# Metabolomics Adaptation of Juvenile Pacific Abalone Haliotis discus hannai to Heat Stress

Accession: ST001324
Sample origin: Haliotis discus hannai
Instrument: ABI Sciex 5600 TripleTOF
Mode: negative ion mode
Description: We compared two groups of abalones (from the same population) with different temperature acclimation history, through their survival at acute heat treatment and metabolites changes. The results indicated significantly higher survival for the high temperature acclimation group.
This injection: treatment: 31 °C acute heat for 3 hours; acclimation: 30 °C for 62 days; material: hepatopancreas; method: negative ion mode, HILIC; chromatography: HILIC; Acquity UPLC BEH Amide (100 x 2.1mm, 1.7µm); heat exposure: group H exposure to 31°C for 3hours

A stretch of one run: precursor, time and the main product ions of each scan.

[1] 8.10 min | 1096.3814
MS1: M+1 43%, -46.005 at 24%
strong (>30%): 335.094 600.877 903.267 973.278 973.506 1009.310 1018.241 1018.434 1021.611 1021.805 1022.375 1024.304 1032.325 1033.346 1035.009 1035.552 1036.311 1036.425 1036.592 1037.053 1037.420 1041.883 1045.933 1047.652 1047.757 1051.367 1066.880 1092.898

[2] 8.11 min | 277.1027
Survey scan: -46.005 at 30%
strong (>30%): 61.989 178.074 236.999 258.949
medium (5-30%): 41.016 61.020 73.029 96.970 114.059 126.981 145.101 150.136 167.036 168.927 189.088 193.144 196.979 199.054 214.912 215.073 249.192

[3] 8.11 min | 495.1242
strong (>30%): 61.988 124.012 154.029 217.004 271.066 331.101 394.838 452.281
medium (5-30%): 62.988 98.973 101.028 105.019 171.076 175.066 216.780 243.141 248.937 254.040 270.959 280.058 288.171 333.047 343.044 353.072 355.118 433.268 478.275

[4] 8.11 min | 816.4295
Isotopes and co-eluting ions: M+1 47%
strong (>30%): 652.313 736.157 798.384
medium (5-30%): 61.992 115.050 173.100 232.107 255.107 284.127 325.114 413.180 455.188 461.279 472.679 476.488 522.179 575.633 591.571 610.256 642.395 650.409 660.078 664.204 677.713 696.362 711.855 776.662 813.844

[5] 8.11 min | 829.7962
strong (>30%): 515.129 816.376
medium (5-30%): 101.024 161.048 162.038 179.049 324.096 375.154 383.114 443.141 486.169 498.030 504.177 509.096 531.290 542.151 547.182 559.101 590.195 592.190 624.095 632.118 656.084 710.255 719.796 726.296 770.019 798.391

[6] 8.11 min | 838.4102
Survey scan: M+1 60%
strong (>30%): 151.019 369.179 548.169 556.197 564.680 674.274 734.176 736.309 738.622 749.282 752.112 761.739 766.311 778.269 779.018 779.143 787.572 787.691 787.809 793.206 794.980 798.753 799.190 799.881 801.782 808.214 808.717 830.409

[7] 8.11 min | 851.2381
strong (>30%): 89.025 113.029 142.055 173.099 217.126 253.002 255.004 467.065 616.901 633.206 675.172 710.682 731.102 749.786 750.367 752.987 754.198 755.221 761.033 769.079 769.258 773.220 783.224 790.217 791.039 791.236 833.254 838.373

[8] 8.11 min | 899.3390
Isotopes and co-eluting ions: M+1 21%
strong (>30%): 175.029 665.193 725.103 748.267 802.331 803.227 809.221 810.760 811.153 812.198 812.678 817.119 819.121 819.258 830.441 835.320 836.547 837.202 837.405 839.171 839.318 847.787 851.166 868.307 868.779 869.293 869.757 890.293

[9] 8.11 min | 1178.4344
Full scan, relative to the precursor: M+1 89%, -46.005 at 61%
strong (>30%): 200.194 725.107 780.336 831.223 899.794 957.302 961.455 968.356 972.384 973.734 974.282 984.891 1091.356 1091.639 1091.802 1091.908 1093.409 1098.238 1109.733 1116.800 1118.199 1118.369 1121.331 1134.438 1137.308 1138.858 1146.411 1148.420

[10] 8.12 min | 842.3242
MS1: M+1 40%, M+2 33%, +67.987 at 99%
strong (>30%): 144.062 335.033 337.112 341.102 357.113 370.230 413.288 473.104 587.174 660.974 665.201 668.002 705.040 707.236 709.742 721.105 734.225 737.137 737.481 741.264 742.167 745.632 751.680 752.570 793.174 798.403 812.758 833.790

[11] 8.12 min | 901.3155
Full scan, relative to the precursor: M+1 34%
strong (>30%): 101.935 470.147 495.587 503.155 527.027 531.213 644.976 751.256 763.361 783.146 784.003 785.338 785.542 796.213 812.157 827.245 829.199 836.348 841.261 841.774 842.252 842.651 853.258 853.587 855.863 862.288 871.299 879.245

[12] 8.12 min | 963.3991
strong (>30%): 50.080 61.990 113.027 141.022 161.047 219.054 255.105 503.146 707.244 901.274 903.051 903.318 920.845 923.265 923.760 925.282 932.374 933.331 945.166 954.699
medium (5-30%): 201.079 203.083 873.794 876.405 880.312 883.279 887.456 890.263

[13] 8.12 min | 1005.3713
strong (>30%): 255.094 369.195 569.171 666.205 829.284 830.243 831.288 895.130 903.292 904.441 906.941 914.290 915.246 916.352 917.833 918.016 918.306 918.561 918.757 921.426 923.406 925.222 945.097 975.783 987.331 996.324 996.835 1001.792

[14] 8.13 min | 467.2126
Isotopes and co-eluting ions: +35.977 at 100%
strong (>30%): 59.017 94.029 100.008 115.005 145.049 157.011 173.110 185.044 200.054 211.050 221.149 226.130 246.100 268.957 270.145 272.999 293.178 296.107 303.071 337.207 346.035 351.165 360.213 378.135 379.199 381.191 405.118

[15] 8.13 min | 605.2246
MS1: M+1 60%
strong (>30%): 119.032 143.037 179.058 383.133 545.185 605.232
medium (5-30%): 96.961 101.025 113.023 127.040 140.011 149.045 199.159 272.017 275.069 299.016 301.153 303.085 342.099 384.661 385.136 445.042 460.196 473.190 527.188 538.209 554.534 561.152

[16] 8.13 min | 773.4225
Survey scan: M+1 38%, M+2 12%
strong (>30%): 545.159 577.245 609.305 710.472 743.362 755.356
medium (5-30%): 72.995 87.014 127.041 166.108 324.159 355.131 409.193 420.107 423.174 424.164 435.122 444.165 468.293 475.166 512.278 534.291 587.187 594.137 595.680 599.132 605.723 613.245

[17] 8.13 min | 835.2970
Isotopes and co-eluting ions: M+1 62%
strong (>30%): 143.037 255.109 353.082 369.058 383.252 383.362 435.353 490.099 503.152 517.089 528.101 551.121 609.301 612.146 623.143 636.201 652.521 660.280 666.658 668.899 673.187 674.165 684.130 691.057 694.742 710.495 773.380 787.245

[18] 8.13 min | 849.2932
strong (>30%): 141.015 703.131 707.228 729.192 789.186 835.259
medium (5-30%): 142.043 161.048 170.050 209.150 243.047 246.014 255.105 373.113 405.104 449.169 462.119 465.126 507.125 525.121 551.276 552.273 567.157 570.120 687.169 728.141 833.891 849.289

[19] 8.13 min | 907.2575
strong (>30%): 157.004 173.104 208.068 311.170 490.180 492.049 509.156 533.132 537.169 550.244 560.181 642.088 696.718 703.086 707.217 711.087 724.350 729.188 741.126 743.254 757.606 764.782 777.261 786.306 789.170 796.812 820.799 823.184

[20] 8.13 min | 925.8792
strong (>30%): 369.209 745.148 746.165 805.172 806.201 814.321 815.846 817.187 821.592 824.236 830.235 831.887 835.304 835.698 838.507 839.093 839.256 841.240 841.497 845.791 846.858 847.287 852.183 866.122 866.229 887.292 895.646 896.277

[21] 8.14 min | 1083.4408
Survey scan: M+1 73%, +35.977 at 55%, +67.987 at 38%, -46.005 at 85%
strong (>30%): 665.219 827.297 861.302 903.317 1023.377
medium (5-30%): 503.177 699.231 843.141 903.106 926.247 931.164 931.374 935.754 936.618 943.775 951.311 957.384 961.681 962.265 962.666 963.185 964.524 973.409 991.265 993.766 1023.179 1039.254 1074.315

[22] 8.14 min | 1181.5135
strong (>30%): 76.093 919.941 920.679 927.861 941.264 963.281 1023.346 1062.207 1065.879 1080.066 1093.367 1094.547 1102.069 1103.380 1115.372 1119.360 1120.315 1121.237 1121.383 1122.122 1122.903 1123.694 1125.825 1129.425 1130.828 1137.530 1144.665 1172.393

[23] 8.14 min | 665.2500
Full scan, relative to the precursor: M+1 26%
strong (>30%): 113.024 161.050 341.104 383.131 503.161
medium (5-30%): 73.029 101.032 107.037 119.030 125.027 165.093 173.008 179.054 197.068 221.066 258.162 280.221 281.080 313.749 323.092 374.039 413.140 425.142 441.090 443.143 485.150 499.329 545.195

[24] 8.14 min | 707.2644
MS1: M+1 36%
strong (>30%): 114.996 119.030 131.076 142.027 143.032 155.995 161.052 173.110 179.058 221.066 223.158 255.067 273.147 323.102 336.013 341.102 346.109 369.195 371.210 383.111 395.086 412.015 413.137 437.009 443.135 447.075 527.123 704.995

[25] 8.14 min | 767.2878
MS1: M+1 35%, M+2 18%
strong (>30%): 707.232
medium (5-30%): 221.059 227.105 251.081 263.069 323.100 327.182 341.110 369.195 373.037 374.991 383.098 401.131 413.123 443.143 451.191 459.124 466.203 485.165 503.174 509.134 524.069 527.149 545.172 585.176 587.136 625.071 686.341

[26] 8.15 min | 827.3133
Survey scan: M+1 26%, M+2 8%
strong (>30%): 323.097 341.104 443.138 503.158 545.166 587.177 665.211 707.225 749.239
medium (5-30%): 101.028 161.047 167.029 179.052 221.070 383.122 413.143 425.125 485.147 501.599 605.187 767.248
weak (<5%): 143.035 163.032 251.074 281.094 305.090 447.354 503.347

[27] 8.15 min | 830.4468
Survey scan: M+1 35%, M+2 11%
strong (>30%): 503.165 665.211 666.303 707.228 812.389
medium (5-30%): 127.037 161.050 179.049 323.102 324.106 325.086 341.104 342.115 383.128 443.158 485.147 505.168 506.180 545.175 587.180 588.168 607.284 634.275 656.084 668.230 684.325 749.254 827.277

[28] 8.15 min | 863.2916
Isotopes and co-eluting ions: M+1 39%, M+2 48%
strong (>30%): 830.401
medium (5-30%): 323.110 341.110 503.180 587.194 605.177 665.226 666.328 684.313 689.234 707.221 749.216 782.363 812.381 827.265 827.791 830.230 831.413
weak (<5%): 710.229 711.158 711.983 721.192 736.298 741.072 744.136 752.393 757.231 772.907

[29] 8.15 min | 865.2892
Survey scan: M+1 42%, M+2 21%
strong (>30%): 179.064 221.078 230.107 231.102 246.998 255.098 323.090 341.102 351.057 366.051 372.131 421.070 443.138 497.071 503.174 505.146 527.091 547.156 583.125 587.174 665.233 707.202 709.207 745.179 749.228 805.148 827.269 863.270

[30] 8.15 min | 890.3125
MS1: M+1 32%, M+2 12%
strong (>30%): 61.990 323.100 503.158 545.162 587.204 605.187 665.211 707.210 749.239 767.240 770.241 827.281 830.263
medium (5-30%): 161.034 221.066 326.100 341.097 443.158 504.174 546.177 666.187 667.253 668.234 708.193 828.276 830.141 865.154 865.299

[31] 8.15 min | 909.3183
strong (>30%): 665.204 687.206 729.196 849.232 890.275
medium (5-30%): 443.129 485.147 503.168 525.134 567.150 587.150 627.163 669.164 747.209 748.270 749.254 789.205 826.748 827.229 828.296 828.502 830.279 831.215 832.110 878.369 878.923 900.291 900.814

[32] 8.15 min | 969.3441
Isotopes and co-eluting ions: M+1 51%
strong (>30%): 687.202 729.199 789.245 849.256 909.308
medium (5-30%): 141.020 162.041 220.081 268.038 274.286 294.995 315.072 405.081 525.121 567.171 585.169 609.156 627.188 747.148 794.227 803.745 818.284 827.257 828.316 831.231 849.973 879.123 939.269

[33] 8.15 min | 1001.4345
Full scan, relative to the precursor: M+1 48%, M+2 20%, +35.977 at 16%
strong (>30%): 827.249
medium (5-30%): 45.994 83.016 101.018 161.050 170.047 323.092 341.107 503.155 587.163 605.177 665.226 707.258 749.251 767.256 827.694 828.240 829.267 849.207 851.075 861.120 870.163 878.940 881.195 881.725 900.064 925.208 941.385

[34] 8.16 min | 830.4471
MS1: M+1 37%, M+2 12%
strong (>30%): 666.328 812.405
medium (5-30%): 324.108 342.115 380.228 445.139 506.160 548.162 668.226 684.302 752.253 782.386 800.409 827.839

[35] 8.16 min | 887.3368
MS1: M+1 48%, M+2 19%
strong (>30%): 323.092 503.155 587.183 665.211 707.220 749.239 827.268
medium (5-30%): 101.025 161.050 221.070 341.115 443.137 485.152 545.172 605.183 767.224 830.400
weak (<5%): 143.038 173.104 179.062 281.084 305.072 425.136 647.197 666.328 767.100 809.276 812.373

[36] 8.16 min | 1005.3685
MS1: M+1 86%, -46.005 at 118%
strong (>30%): 173.098 323.100 341.104 425.128 503.174 605.194 665.203 707.224 749.235 812.805 827.248 831.182 853.151 885.183 887.229 893.338 915.347 918.181 918.816 923.401 923.862 945.191 945.295
medium (5-30%): 877.349 881.312 885.325 886.183 887.468

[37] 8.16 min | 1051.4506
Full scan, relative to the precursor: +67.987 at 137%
strong (>30%): 607.131 649.129 769.199 811.204 827.264 870.208 871.199 899.186 931.258 934.215 964.271 964.724 969.326 989.323 991.229 991.348 1005.250 1006.124 1016.536 1020.600 1020.757 1021.920 1033.313 1044.006
medium (5-30%): 927.770 928.305 930.297 930.529

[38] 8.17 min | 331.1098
strong (>30%): 57.977 59.016 61.987 68.999 71.017 72.009 73.032 78.962 88.984 95.051 96.962 113.027 131.085 132.031 145.050 149.024 156.995 169.099 173.109 174.020 176.997 186.962 194.028 197.100 200.028 218.077 254.058 271.068

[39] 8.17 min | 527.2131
strong (>30%): 61.989 87.010 157.006 173.106 233.016 271.088 293.043 303.075 331.083 340.181 368.145 449.279 465.305 467.320
medium (5-30%): 102.026 128.041 141.015 155.045 175.014 217.000 226.033 245.029 254.046 266.148 297.162 305.999 333.157 335.078

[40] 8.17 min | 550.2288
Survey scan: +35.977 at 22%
strong (>30%): 72.999 85.029 113.020 125.013 139.046 207.053 226.081 236.093 238.036 268.096 295.133 303.090 373.205 374.052 406.126 412.160 430.155 441.296 449.300 455.304 471.119 487.322 490.146 506.053 532.191 550.227

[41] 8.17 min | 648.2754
strong (>30%): 89.025 124.007 161.062 221.072 256.089 273.103 300.144 303.127 311.126 335.138 392.924 400.161 411.117 414.286 424.126 430.135 468.293 474.064 484.128 527.120 528.001 555.030 558.223 565.966 586.115 588.161 609.280 648.267

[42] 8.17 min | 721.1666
strong (>30%): 141.022 154.046 243.091 256.017 291.038 325.053 332.093 351.067 405.005 466.385 516.941 556.030 557.151 560.656 567.204 587.119 600.970 641.077 643.057 648.170 648.353 651.337 658.995 698.268 700.528 701.339 712.282

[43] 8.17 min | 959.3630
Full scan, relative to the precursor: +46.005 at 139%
strong (>30%): 113.036 173.104 605.190 607.242 623.266 763.084 779.189 834.150 839.166 849.350 868.041 872.722 872.834 875.240 877.794 885.250 890.744 891.101 896.142 896.554 899.203 904.390 905.277 907.283 915.292 919.199 920.763 929.376

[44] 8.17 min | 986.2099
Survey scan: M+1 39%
strong (>30%): 173.097 806.224 861.165 898.205 926.063 959.259
medium (5-30%): 44.012 355.113 369.192 425.032 458.055 499.037 509.064 587.350 860.650 865.249 872.784 895.061 899.271 904.068 904.212 910.969 925.567 926.294 934.528 942.881 946.263 947.110

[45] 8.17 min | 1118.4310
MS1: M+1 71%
strong (>30%): 41.031 602.145 608.188 646.232 651.211 709.229 746.230 752.119 905.172 980.634 998.285 1038.053 1038.768 1052.113 1057.508 1057.773 1058.171 1058.312 1058.505 1058.843 1059.053 1060.915 1062.060 1074.337 1075.535 1082.945 1086.226 1088.460

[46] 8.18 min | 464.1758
strong (>30%): 61.987 71.017 120.972 124.001 128.033 131.082 134.987 144.021 149.017 173.012 176.904 181.941 196.097 202.973 217.004 218.001 226.104 239.098 254.120 259.118 273.080 287.889 299.962 318.150 330.050 338.245 420.259 426.296

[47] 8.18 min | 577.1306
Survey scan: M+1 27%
strong (>30%): 59.014 124.006 207.011
medium (5-30%): 61.990 96.963 141.024 151.010 195.079 200.950 215.064 217.000 218.007 241.049 243.019 255.091 265.012 270.111 280.955 286.161 298.999 325.184 331.098 338.951 342.973 352.937 457.051 514.299 539.318

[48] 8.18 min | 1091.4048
strong (>30%): 59.015 78.959 130.057 143.033 145.098 156.079 173.098 193.019 204.085 577.326 632.287 827.252 895.120 917.640 929.295 968.250 970.254 972.334 979.763 980.432 984.347 1031.277 1031.408 1052.273 1069.883 1073.324 1082.288 1082.871

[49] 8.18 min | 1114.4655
strong (>30%): 1054.389 1096.370
medium (5-30%): 61.995 730.224 745.171 772.262 775.284 850.300 892.322 994.124 1012.378 1023.849 1024.564 1024.874 1025.864 1030.140 1033.241 1041.061 1045.410 1047.096 1052.889 1054.700 1056.709 1058.994 1060.394 1073.375 1091.364 1105.710

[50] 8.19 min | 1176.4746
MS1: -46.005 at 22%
strong (>30%): 65.071 131.082 138.021 167.922 255.111 258.081 283.100 329.068 372.315 521.694 548.870 598.347 662.531 945.736 990.366 1035.410 1035.985 1038.374 1054.307 1062.866 1065.938 1086.439 1089.698 1092.353 1094.928 1096.402 1114.400 1116.225

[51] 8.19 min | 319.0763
strong (>30%): 61.990 145.098
medium (5-30%): 87.020 113.068 115.034 147.008 154.049 154.944 159.043 166.064 172.943 176.965 195.151 200.036 209.135 239.078
